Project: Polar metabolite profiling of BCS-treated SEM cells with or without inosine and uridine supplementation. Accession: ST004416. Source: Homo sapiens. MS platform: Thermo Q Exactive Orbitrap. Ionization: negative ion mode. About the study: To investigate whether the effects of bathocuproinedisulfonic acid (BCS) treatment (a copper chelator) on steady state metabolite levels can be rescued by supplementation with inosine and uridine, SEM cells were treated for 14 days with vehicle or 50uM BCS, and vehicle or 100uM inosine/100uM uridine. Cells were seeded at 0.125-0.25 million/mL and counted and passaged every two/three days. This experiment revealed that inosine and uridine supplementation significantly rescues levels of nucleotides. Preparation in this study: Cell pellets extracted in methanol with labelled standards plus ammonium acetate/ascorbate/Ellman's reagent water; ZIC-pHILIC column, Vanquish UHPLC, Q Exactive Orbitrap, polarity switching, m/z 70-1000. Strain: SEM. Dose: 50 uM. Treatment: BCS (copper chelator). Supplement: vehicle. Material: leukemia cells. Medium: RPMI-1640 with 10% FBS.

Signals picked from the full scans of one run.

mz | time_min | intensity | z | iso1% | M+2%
139.995 | 6.35 | 1.3e5 | - | - | -
201.041 | 6.37 | 1.2e6 | - | - | -
320.043 | 6.37 | 9.7e5 | - | - | -
102.020 | 6.37 | 6.5e5 | - | - | -
217.036 | 6.37 | 4.1e5 | - | - | -
487.094 | 6.37 | 4.0e5 | - | - | -
191.013 | 6.37 | 3.2e5 | - | - | -
374.078 | 6.37 | 2.4e5 | - | - | -
214.036 | 6.37 | 2.4e5 | - | - | -
73.029 | 6.37 | 2.2e5 | - | - | -
223.047 | 6.37 | 2.1e5 | - | - | -
134.047 | 6.37 | 2.1e5 | - | - | -
189.091 | 6.37 | 2.0e5 | - | - | -
848.607 | 6.37 | 1.7e5 | - | - | -
88.004 | 6.39 | 1.5e6 | - | - | -
243.051 | 6.39 | 1.0e6 | 1 | 14 | -
153.994 | 6.39 | 4.2e5 | - | - | -
475.088 | 6.39 | 3.4e5 | - | - | -
719.037 | 6.39 | 3.0e5 | - | - | -
139.005 | 6.39 | 1.6e5 | - | - | -
100.986 | 6.39 | 1.5e5 | - | - | -
679.018 | 6.39 | 1.1e5 | - | - | -
174.985 | 6.41 | 8.8e5 | - | - | -
257.996 | 6.41 | 5.7e5 | - | - | -
435.078 | 6.41 | 4.0e5 | - | - | -
176.029 | 6.41 | 2.9e5 | - | - | -
217.017 | 6.41 | 2.6e5 | - | - | -
398.057 | 6.41 | 2.2e5 | - | - | -
340.204 | 6.41 | 1.8e5 | - | - | -
257.873 | 6.41 | 1.7e5 | - | - | -
235.046 | 6.41 | 1.6e5 | - | - | -
148.995 | 6.41 | 1.5e5 | - | - | -
292.068 | 6.41 | 1.5e5 | - | - | -
411.047 | 6.41 | 1.1e5 | - | - | -
128.982 | 6.41 | 1.0e5 | - | - | -
423.999 | 6.41 | 9.3e4 | - | - | -
215.020 | 6.43 | 1.4e6 | - | - | -
405.047 | 6.43 | 1.1e6 | - | - | -
476.085 | 6.43 | 1.0e6 | 1 | 21 | 15
141.021 | 6.43 | 8.1e5 | - | - | -
421.054 | 6.43 | 4.1e5 | - | - | -
166.016 | 6.43 | 2.6e5 | - | - | -
381.032 | 6.43 | 2.5e5 | - | - | -
531.116 | 6.43 | 2.2e5 | - | - | -
574.110 | 6.43 | 1.4e5 | - | - | -
203.057 | 6.43 | 1.2e5 | - | - | -
304.048 | 6.43 | 9.7e4 | - | - | -
75.009 | 6.45 | 9.3e5 | - | - | -
424.053 | 6.45 | 4.4e5 | - | - | -
152.986 | 6.45 | 2.2e5 | - | - | -
125.026 | 6.45 | 2.0e5 | - | - | -
191.057 | 6.45 | 1.9e5 | - | - | -
227.202 | 6.45 | 1.6e5 | - | - | -
605.003 | 6.45 | 1.6e5 | - | - | -
302.052 | 6.45 | 1.5e5 | - | - | -
538.085 | 6.45 | 1.4e5 | - | - | -
234.062 | 6.45 | 9.7e4 | - | - | -
505.064 | 6.46 | 1.3e6 | 1 | 23 | -
380.986 | 6.46 | 5.2e5 | - | - | -
504.066 | 6.46 | 3.4e5 | - | - | -
297.883 | 6.46 | 2.8e5 | - | - | -
522.078 | 6.46 | 2.4e5 | - | - | -
245.972 | 6.46 | 2.3e5 | - | - | -
379.007 | 6.46 | 2.1e5 | - | - | -
191.030 | 6.46 | 1.5e5 | - | - | -
571.075 | 6.46 | 1.5e5 | - | - | -
183.988 | 6.46 | 1.4e5 | - | - | -
519.079 | 6.46 | 1.1e5 | - | - | -
249.025 | 6.46 | 9.8e4 | - | - | -
701.026 | 6.46 | 9.5e4 | - | - | -
271.049 | 6.46 | 8.6e4 | - | - | -
131.036 | 6.48 | 1.0e6 | - | - | -
523.074 | 6.48 | 9.2e5 | 1 | 21 | -
138.003 | 6.48 | 9.0e5 | - | - | -
575.107 | 6.48 | 6.6e5 | - | - | -
479.085 | 6.48 | 4.6e5 | - | - | -
349.058 | 6.48 | 3.3e5 | - | - | -
225.041 | 6.48 | 1.9e5 | - | - | -
626.953 | 6.48 | 1.8e5 | - | - | -
210.034 | 6.48 | 1.4e5 | - | - | -
263.041 | 6.48 | 1.3e5 | - | - | -
233.067 | 6.48 | 1.0e5 | - | - | -
441.052 | 6.48 | 1.0e5 | - | - | -
118.006 | 6.48 | 9.2e4 | - | - | -
419.065 | 6.50 | 3.4e5 | - | - | -
229.036 | 6.50 | 1.8e5 | - | - | -
322.047 | 6.50 | 1.2e5 | - | - | -
503.084 | 6.50 | 1.2e5 | - | - | -
503.195 | 6.50 | 9.5e4 | - | - | -
422.075 | 6.50 | 8.6e4 | - | - | -
257.030 | 6.52 | 5.0e5 | - | - | -
520.075 | 6.52 | 2.5e5 | - | - | -
178.993 | 6.52 | 2.1e5 | - | - | -
389.053 | 6.52 | 2.0e5 | - | - | -
189.053 | 6.52 | 1.6e5 | - | - | -
260.049 | 6.52 | 1.6e5 | - | - | -
330.051 | 6.52 | 1.2e5 | - | - | -
173.047 | 6.52 | 1.2e5 | - | - | -
487.053 | 6.52 | 1.2e5 | - | - | -
144.003 | 6.52 | 8.4e4 | - | - | -
295.885 | 6.54 | 3.1e5 | - | - | -
277.943 | 6.54 | 2.6e5 | - | - | -
451.090 | 6.54 | 1.3e5 | - | - | -
143.073 | 6.54 | 1.1e5 | - | - | -
192.041 | 6.54 | 9.7e4 | - | - | -
98.025 | 6.56 | 2.2e5 | - | - | -
183.014 | 6.56 | 1.9e5 | - | - | -
127.041 | 6.56 | 1.8e5 | - | - | -
627.949 | 6.56 | 1.6e5 | - | - | -
221.031 | 6.56 | 1.5e5 | - | - | -
403.555 | 6.56 | 1.4e5 | - | - | -
432.046 | 6.56 | 1.1e5 | - | - | -
204.052 | 6.56 | 9.4e4 | - | - | -
625.951 | 6.58 | 6.9e5 | - | - | -
390.049 | 6.58 | 4.8e5 | - | - | -
207.030 | 6.58 | 1.4e5 | - | - | -
320.063 | 6.58 | 1.4e5 | - | - | -
347.043 | 6.58 | 1.2e5 | - | - | -
95.014 | 6.58 | 1.1e5 | - | - | -
408.059 | 6.60 | 3.8e5 | - | - | -
584.977 | 6.60 | 2.6e5 | - | - | -
443.067 | 6.60 | 1.3e5 | - | - | -
232.046 | 6.60 | 1.1e5 | - | - | -
212.974 | 6.60 | 8.2e4 | - | - | -
405.084 | 6.62 | 4.7e5 | - | - | -
425.057 | 6.62 | 4.5e5 | 1 | 31 | 72
433.043 | 6.62 | 3.8e5 | - | - | -
422.003 | 6.62 | 3.4e5 | - | - | -
325.998 | 6.62 | 3.1e5 | - | - | -
291.008 | 6.62 | 2.0e5 | - | - | -
145.052 | 6.62 | 1.4e5 | - | - | -
517.211 | 6.62 | 1.2e5 | - | - | -
116.984 | 6.62 | 1.2e5 | - | - | -
224.003 | 6.62 | 1.2e5 | - | - | -
451.053 | 6.62 | 1.0e5 | - | - | -
409.027 | 6.62 | 1.0e5 | - | - | -
821.577 | 6.62 | 9.9e4 | - | - | -
849.610 | 6.62 | 9.9e4 | - | - | -
766.543 | 6.62 | 9.1e4 | - | - | -
325.184 | 6.64 | 1.1e6 | - | - | -
287.052 | 6.64 | 8.1e5 | - | - | -
75.009 | 6.64 | 7.9e5 | - | - | -
382.063 | 6.64 | 5.3e5 | - | - | -
331.048 | 6.64 | 4.4e5 | - | - | -
185.988 | 6.64 | 4.1e5 | - | - | -
249.062 | 6.64 | 3.5e5 | - | - | -
377.053 | 6.64 | 3.4e5 | - | - | -
251.997 | 6.64 | 1.6e5 | - | - | -
230.067 | 6.64 | 1.1e5 | - | - | -
419.083 | 6.64 | 9.9e4 | - | - | -
129.057 | 6.64 | 9.4e4 | - | - | -
141.021 | 6.66 | 6.4e5 | - | - | -
173.083 | 6.66 | 4.5e5 | - | - | -
111.021 | 6.66 | 2.8e5 | - | - | -
131.019 | 6.66 | 2.6e5 | - | - | -
151.998 | 6.66 | 2.0e5 | - | - | -
115.078 | 6.66 | 1.7e5 | - | - | -
226.997 | 6.68 | 1.2e6 | 1 | 10 | 32
401.057 | 6.68 | 6.0e5 | - | - | -
334.058 | 6.68 | 2.4e5 | - | - | -
391.088 | 6.68 | 1.7e5 | - | - | -
143.109 | 6.68 | 1.5e5 | - | - | -
381.989 | 6.68 | 1.1e5 | - | - | -
253.093 | 6.68 | 1.1e5 | - | - | -
202.073 | 6.68 | 1.1e5 | - | - | -
292.067 | 6.68 | 1.0e5 | - | - | -
177.031 | 6.68 | 1.0e5 | - | - | -
132.869 | 6.68 | 9.6e4 | - | - | -
393.067 | 6.68 | 7.6e4 | - | - | -
88.004 | 6.70 | 1.3e6 | - | - | -
350.054 | 6.70 | 5.4e5 | - | - | -
394.068 | 6.70 | 4.4e5 | - | - | -
331.067 | 6.70 | 2.8e5 | - | - | -
465.106 | 6.70 | 2.6e5 | - | - | -
467.085 | 6.70 | 2.3e5 | - | - | -
820.574 | 6.70 | 1.9e5 | - | - | -
410.075 | 6.70 | 1.9e5 | - | - | -
379.068 | 6.70 | 1.9e5 | - | - | -
509.095 | 6.70 | 1.8e5 | - | - | -
170.011 | 6.70 | 1.6e5 | - | - | -
288.055 | 6.70 | 1.5e5 | - | - | -
393.049 | 6.70 | 1.5e5 | - | - | -
389.073 | 6.70 | 1.4e5 | - | - | -
412.078 | 6.70 | 1.4e5 | - | - | -
403.061 | 6.70 | 1.4e5 | - | - | -
91.022 | 6.70 | 1.3e5 | - | - | -
202.045 | 6.70 | 1.1e5 | - | - | -
144.008 | 6.70 | 1.1e5 | - | - | -
75.009 | 6.72 | 7.5e5 | - | - | -
377.072 | 6.72 | 1.7e5 | - | - | -
428.932 | 6.72 | 1.1e5 | - | - | -
137.026 | 6.72 | 1.1e5 | - | - | -
210.983 | 6.72 | 9.4e4 | - | - | -
413.074 | 6.74 | 5.2e5 | - | - | -
641.017 | 6.74 | 4.1e5 | 1 | 29 | -
399.095 | 6.74 | 3.2e5 | - | - | -
351.038 | 6.74 | 1.9e5 | - | - | -
267.072 | 6.74 | 1.7e5 | - | - | -
387.078 | 6.74 | 1.4e5 | - | - | -
404.087 | 6.74 | 1.4e5 | - | - | -
323.079 | 6.74 | 1.2e5 | - | - | -
118.016 | 6.74 | 1.2e5 | - | - | -
395.180 | 6.74 | 1.1e5 | - | - | -
394.080 | 6.74 | 1.0e5 | - | - | -
291.974 | 6.74 | 8.9e4 | - | - | -
88.004 | 6.75 | 1.2e6 | - | - | -
71.014 | 6.75 | 6.7e5 | - | - | -
167.022 | 6.75 | 5.9e5 | - | - | -
449.074 | 6.75 | 5.0e5 | - | - | -
277.037 | 6.75 | 4.1e5 | - | - | -
378.048 | 6.75 | 4.0e5 | 1 | 19 | -
383.064 | 6.75 | 3.6e5 | - | - | -
433.079 | 6.75 | 3.5e5 | - | - | -
321.064 | 6.75 | 2.0e5 | - | - | -
394.754 | 6.75 | 1.6e5 | - | - | -
152.982 | 6.75 | 1.5e5 | - | - | -
432.083 | 6.75 | 1.5e5 | - | - | -
261.043 | 6.75 | 1.1e5 | - | - | -
365.053 | 6.77 | 1.1e6 | 1 | 21 | -
366.073 | 6.77 | 9.2e5 | - | - | -
249.042 | 6.77 | 6.9e5 | - | - | -
369.084 | 6.77 | 5.4e5 | - | - | -
201.052 | 6.77 | 5.0e5 | - | - | -
364.054 | 6.77 | 3.3e5 | - | - | -
351.074 | 6.77 | 2.0e5 | - | - | -
184.980 | 6.77 | 1.7e5 | - | - | -
448.077 | 6.77 | 1.6e5 | - | - | -
363.093 | 6.77 | 1.4e5 | - | - | -
333.063 | 6.77 | 1.0e5 | - | - | -
338.078 | 6.79 | 1.2e6 | - | - | -
477.069 | 6.79 | 4.4e5 | - | - | -
382.052 | 6.79 | 2.4e5 | - | - | -
365.042 | 6.79 | 2.0e5 | - | - | -
248.046 | 6.79 | 1.8e5 | - | - | -
276.041 | 6.79 | 1.4e5 | - | - | -
439.090 | 6.79 | 9.5e4 | - | - | -
255.233 | 6.81 | 1.3e6 | - | - | -
293.176 | 6.81 | 3.4e5 | - | - | -
368.088 | 6.81 | 2.0e5 | - | - | -
81.046 | 6.81 | 1.6e5 | - | - | -
409.079 | 6.81 | 1.6e5 | - | - | -
239.004 | 6.81 | 9.7e4 | - | - | -
131.000 | 6.81 | 9.4e4 | - | - | -
100.012 | 6.81 | 9.2e4 | - | - | -
297.153 | 6.83 | 4.0e5 | - | - | -
326.188 | 6.83 | 2.8e5 | - | - | -
558.998 | 6.83 | 2.2e5 | - | - | -
354.057 | 6.83 | 2.0e5 | - | - | -
348.055 | 6.83 | 2.0e5 | - | - | -
165.020 | 6.83 | 1.8e5 | - | - | -
664.118 | 6.83 | 1.8e5 | - | - | -
112.005 | 6.83 | 1.5e5 | - | - | -
339.064 | 6.83 | 1.3e5 | - | - | -
292.067 | 6.83 | 1.3e5 | - | - | -
248.973 | 6.83 | 1.2e5 | - | - | -
82.030 | 6.85 | 1.4e5 | - | - | -
135.025 | 6.87 | 1.1e6 | - | - | -
135.023 | 6.87 | 5.4e5 | - | - | -
163.015 | 6.87 | 4.9e5 | - | - | -
212.076 | 6.87 | 4.6e5 | - | - | -
101.005 | 6.87 | 3.5e5 | - | - | -
293.068 | 6.87 | 1.8e5 | - | - | -
317.994 | 6.87 | 1.7e5 | - | - | -
152.037 | 6.87 | 1.6e5 | - | - | -
353.008 | 6.87 | 1.6e5 | - | - | -
478.101 | 6.87 | 1.3e5 | - | - | -
117.021 | 6.89 | 1.4e6 | - | - | -
163.032 | 6.89 | 1.1e6 | - | - | -
162.972 | 6.89 | 4.7e5 | - | - | -
293.051 | 6.89 | 3.6e5 | - | - | -
169.009 | 6.89 | 2.1e5 | - | - | -
96.009 | 6.89 | 1.4e5 | - | - | -
211.002 | 6.91 | 1.1e6 | - | - | -
299.062 | 6.91 | 6.8e5 | - | - | -
487.039 | 6.91 | 6.6e5 | - | - | -
373.062 | 6.91 | 4.2e5 | - | - | -
418.995 | 6.91 | 4.2e5 | - | - | -
329.073 | 6.91 | 3.8e5 | - | - | -
106.997 | 6.91 | 3.4e5 | - | - | -
291.083 | 6.91 | 3.1e5 | - | - | -
322.994 | 6.91 | 2.6e5 | - | - | -
318.986 | 6.91 | 2.3e5 | - | - | -
351.055 | 6.91 | 2.0e5 | - | - | -
140.037 | 6.91 | 1.8e5 | - | - | -
229.959 | 6.91 | 1.7e5 | - | - | -
337.047 | 6.93 | 1.6e6 | - | - | -
316.991 | 6.93 | 1.2e6 | - | - | -
313.023 | 6.93 | 7.8e5 | - | - | -
446.990 | 6.93 | 4.6e5 | - | - | -
459.044 | 6.93 | 3.7e5 | - | - | -
323.007 | 6.93 | 3.7e5 | - | - | -
83.762 | 6.93 | 1.3e5 | - | - | -
135.073 | 6.95 | 7.3e5 | - | - | -
118.052 | 6.95 | 6.9e5 | - | - | -
105.009 | 6.95 | 5.7e5 | - | - | -
515.034 | 6.95 | 5.2e5 | 1 | 34 | -
376.050 | 6.95 | 3.6e5 | - | - | -
273.073 | 6.95 | 1.9e5 | - | - | -
395.044 | 6.95 | 1.8e5 | - | - | -
203.038 | 6.95 | 1.8e5 | - | - | -
76.764 | 6.95 | 1.8e5 | - | - | -
247.027 | 6.95 | 1.5e5 | - | - | -
306.902 | 6.95 | 1.3e5 | - | - | -
109.042 | 6.95 | 1.2e5 | - | - | -
80.965 | 6.97 | 9.1e5 | - | - | -
328.060 | 6.97 | 7.0e5 | 1 | 23 | -
162.969 | 6.97 | 4.8e5 | - | - | -
157.013 | 6.97 | 3.8e5 | - | - | -
103.008 | 6.97 | 3.8e5 | - | - | -
86.025 | 6.97 | 3.5e5 | - | - | -
101.005 | 6.97 | 3.2e5 | - | - | -
185.008 | 6.97 | 3.1e5 | - | - | -
85.009 | 6.97 | 2.8e5 | - | - | -
322.002 | 6.97 | 2.5e5 | - | - | -
103.032 | 6.97 | 2.5e5 | - | - | -
342.021 | 6.97 | 2.3e5 | - | - | -
340.203 | 6.97 | 2.1e5 | - | - | -
307.191 | 6.97 | 1.9e5 | - | - | -
334.036 | 6.97 | 1.8e5 | - | - | -
102.976 | 6.97 | 1.7e5 | - | - | -
135.015 | 6.97 | 1.3e5 | - | - | -
96.977 | 6.97 | 1.3e5 | - | - | -
163.019 | 6.99 | 1.4e6 | - | - | -
189.041 | 6.99 | 1.1e6 | - | - | -
291.053 | 6.99 | 8.3e5 | - | - | -
356.055 | 6.99 | 4.9e5 | - | - | -
134.988 | 6.99 | 4.7e5 | - | - | -
262.061 | 6.99 | 3.1e5 | - | - | -
354.068 | 6.99 | 2.8e5 | - | - | -
290.057 | 6.99 | 2.7e5 | - | - | -
114.021 | 6.99 | 2.3e5 | - | - | -
365.012 | 6.99 | 2.1e5 | - | - | -
260.981 | 6.99 | 1.9e5 | - | - | -
142.016 | 6.99 | 1.7e5 | - | - | -
153.032 | 6.99 | 1.7e5 | - | - | -
187.098 | 6.99 | 1.5e5 | - | - | -
247.063 | 6.99 | 1.3e5 | - | - | -
87.045 | 6.99 | 9.5e4 | - | - | -
335.022 | 7.00 | 4.4e5 | - | - | -
85.010 | 7.00 | 2.7e5 | - | - | -
310.056 | 7.00 | 2.4e5 | - | - | -
95.980 | 7.00 | 2.1e5 | - | - | -
96.960 | 7.00 | 2.0e5 | - | - | -
303.974 | 7.00 | 1.4e5 | - | - | -
163.020 | 7.02 | 1.1e6 | - | - | -
138.987 | 7.02 | 1.0e6 | - | - | -
325.058 | 7.02 | 3.3e5 | - | - | -
227.202 | 7.02 | 2.3e5 | - | - | -
163.007 | 7.02 | 1.7e5 | - | - | -
118.016 | 7.02 | 1.2e5 | - | - | -
157.124 | 7.04 | 3.4e5 | - | - | -
76.970 | 7.04 | 3.4e5 | - | - | -
103.001 | 7.04 | 3.2e5 | - | - | -
367.973 | 7.04 | 1.6e5 | - | - | -
216.052 | 7.04 | 1.4e5 | - | - | -
101.061 | 7.04 | 1.4e5 | - | - | -
110.026 | 7.06 | 3.6e5 | - | - | -
377.034 | 7.06 | 2.6e5 | - | - | -
179.057 | 7.06 | 2.5e5 | - | - | -
315.033 | 7.06 | 2.0e5 | - | - | -
199.171 | 7.06 | 1.2e5 | - | - | -
448.078 | 7.06 | 1.2e5 | - | - | -
153.020 | 7.08 | 1.7e5 | - | - | -
292.067 | 7.08 | 1.4e5 | - | - | -
330.047 | 7.08 | 1.3e5 | - | - | -
102.028 | 7.08 | 8.2e4 | - | - | -
156.003 | 7.08 | 8.0e4 | - | - | -
334.057 | 7.10 | 4.0e5 | - | - | -
394.008 | 7.10 | 2.7e5 | - | - | -
185.010 | 7.10 | 2.5e5 | - | - | -
333.063 | 7.10 | 1.7e5 | - | - | -
348.056 | 7.10 | 1.6e5 | - | - | -
144.032 | 7.10 | 1.5e5 | - | - | -
154.982 | 7.10 | 1.1e5 | - | - | -
394.992 | 7.12 | 2.6e5 | - | - | -
318.063 | 7.12 | 2.4e5 | - | - | -
163.011 | 7.12 | 2.0e5 | - | - | -
100.012 | 7.12 | 1.6e5 | - | - | -
323.026 | 7.12 | 1.4e5 | - | - | -
93.034 | 7.12 | 1.3e5 | - | - | -
290.088 | 7.12 | 9.7e4 | - | - | -
100.988 | 7.12 | 8.4e4 | - | - | -
366.996 | 7.14 | 8.4e5 | 1 | 16 | -
181.073 | 7.14 | 7.5e5 | - | - | -
353.089 | 7.14 | 2.3e5 | - | - | -
361.057 | 7.14 | 2.2e5 | - | - | -
163.040 | 7.14 | 2.0e5 | - | - | -
275.002 | 7.14 | 1.7e5 | - | - | -
152.037 | 7.14 | 1.4e5 | - | - | -
131.019 | 7.14 | 1.2e5 | - | - | -
297.883 | 7.16 | 2.6e5 | - | - | -
331.067 | 7.16 | 2.2e5 | - | - | -
377.053 | 7.16 | 1.7e5 | - | - | -
288.975 | 7.16 | 1.3e5 | - | - | -
202.037 | 7.16 | 1.3e5 | - | - | -
276.041 | 7.16 | 1.2e5 | - | - | -
91.022 | 7.16 | 1.1e5 | - | - | -
396.970 | 7.18 | 5.2e5 | - | - | -
100.040 | 7.18 | 3.6e5 | - | - | -
122.026 | 7.18 | 2.6e5 | - | - | -
